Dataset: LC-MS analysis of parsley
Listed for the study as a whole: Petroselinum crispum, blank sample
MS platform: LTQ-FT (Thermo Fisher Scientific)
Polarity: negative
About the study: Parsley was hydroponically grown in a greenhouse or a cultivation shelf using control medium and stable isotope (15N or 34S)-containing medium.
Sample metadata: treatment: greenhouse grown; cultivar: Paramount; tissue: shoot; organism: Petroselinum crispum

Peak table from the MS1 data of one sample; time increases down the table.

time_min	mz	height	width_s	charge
91.22	753.4063	3.1e4	25	1
91.22	650.4034	2.7e4	25	1
91.40	743.4248	1.9e4	32	1
91.94	709.3781	1.0e4	20	1
91.99	869.4893	1.2e5	59	1
92.05	905.4658	1.3e4	59	1
92.10	685.3778	1.6e4	28	1
92.57	711.3958	4.2e4	24	1
92.57	665.3896	9.4e3	28	1
92.75	927.4944	3.2e4	53	1
92.75	775.5015	1.0e4	25	1
92.81	551.3017	9.7e3	25	1
93.04	709.4170	1.2e4	48	1
93.29	802.5539	1.0e4	110	-
93.46	872.5295	1.2e4	108	-
94.19	757.4368	1.2e5	33	1
94.19	747.4098	1.2e4	36	1
95.02	823.4864	1.1e4	23	-
95.19	743.4186	2.1e4	40	1
95.25	403.2495	2.2e4	28	1
95.32	447.2266	3.9e4	34	1
95.32	1405.8224	3.7e4	30	1
95.32	249.1864	1.9e4	45	1
95.32	211.1342	1.8e4	40	1
95.39	715.3824	7.1e4	50	1
95.39	742.4018	1.4e4	45	-
95.58	480.3096	1.7e4	40	1
95.91	691.4062	6.8e4	28	1
95.91	727.3792	2.4e4	19	1
96.02	663.4266	2.9e4	22	1
96.08	713.4124	1.1e4	56	1
96.14	843.3398	1.2e4	22	1
96.41	813.4630	9.4e3	72	1
96.63	650.4034	1.5e4	41	1
96.69	871.5055	9.6e3	57	1
96.76	917.5095	1.2e4	56	1
96.90	823.4846	1.3e4	27	-
97.16	845.4830	2.9e4	22	1
97.34	799.4997	1.8e4	28	1
97.41	737.4116	1.6e4	23	1
97.55	489.3586	1.4e4	27	1
97.62	326.2254	1.9e4	36	1
97.71	921.5363	1.2e4	27	1
97.80	845.4827	6.9e4	27	1
97.80	660.4240	2.1e4	40	1
97.80	867.4631	1.0e4	23	1
98.01	369.3012	9.5e3	39	1
98.37	845.4835	6.3e4	22	1
98.44	823.4846	2.9e4	52	1
98.44	777.4782	1.8e4	27	1
98.58	759.4501	1.0e4	30	1
99.47	681.4217	7.9e4	36	1
99.47	821.4679	3.6e4	23	1
99.47	801.5156	2.9e4	32	1
99.61	661.4111	2.3e4	81	1
99.61	717.3985	9.6e3	41	1
99.67	727.4271	5.5e4	30	1
99.74	723.3950	2.1e4	21	1
100.12	739.4266	3.9e4	21	1
100.12	547.2710	2.2e4	17	1
100.17	811.4389	3.3e4	16	1
100.17	775.4622	2.6e4	12	1
100.17	279.2333	2.6e4	260	1
100.17	383.3172	1.5e4	23	1
100.17	780.9498	1.2e4	425	-
100.17	599.4127	1.0e4	31	-
100.24	785.4690	4.9e4	18	1
100.24	340.2409	3.1e4	18	-
100.24	730.9535	1.5e4	754	-
100.24	894.9431	1.1e4	206	-
100.31	701.4647	2.4e4	31	1
100.31	844.9470	1.1e4	178	-
100.31	830.9478	9.5e3	243	-
100.36	997.5722	3.6e4	23	1
100.36	994.9333	1.3e4	23	-
100.41	447.2518	1.1e5	250	1
100.41	649.1411	3.4e4	98	1
100.47	955.4943	1.0e4	23	-
100.53	325.1845	1.3e4	129	-
100.61	847.5045	1.7e4	40	-
100.68	743.4143	7.4e4	23	1
100.68	837.4038	1.9e4	19	-
100.68	771.4530	1.4e4	27	-
100.75	821.4715	9.1e4	14	1
100.75	799.5014	2.7e4	30	1
100.75	341.1093	1.9e4	124	-
100.75	794.9494	1.3e4	100	-
100.75	1088.7918	1.2e4	111	1
100.75	277.2174	9.6e3	19	-
100.80	677.4054	8.3e4	34	1
100.80	1088.8042	9.4e3	29	-
100.93	679.5459	1.6e4	55	-
100.93	719.4283	1.2e4	17	-
100.93	905.5135	9.9e3	32	-
100.98	893.5109	3.8e4	37	1
101.03	770.4585	1.7e4	37	-
101.09	699.4453	1.2e4	19	-
101.17	271.2282	3.0e4	27	-
101.17	445.2372	9.8e3	64	-
101.32	685.4815	4.4e4	238	-
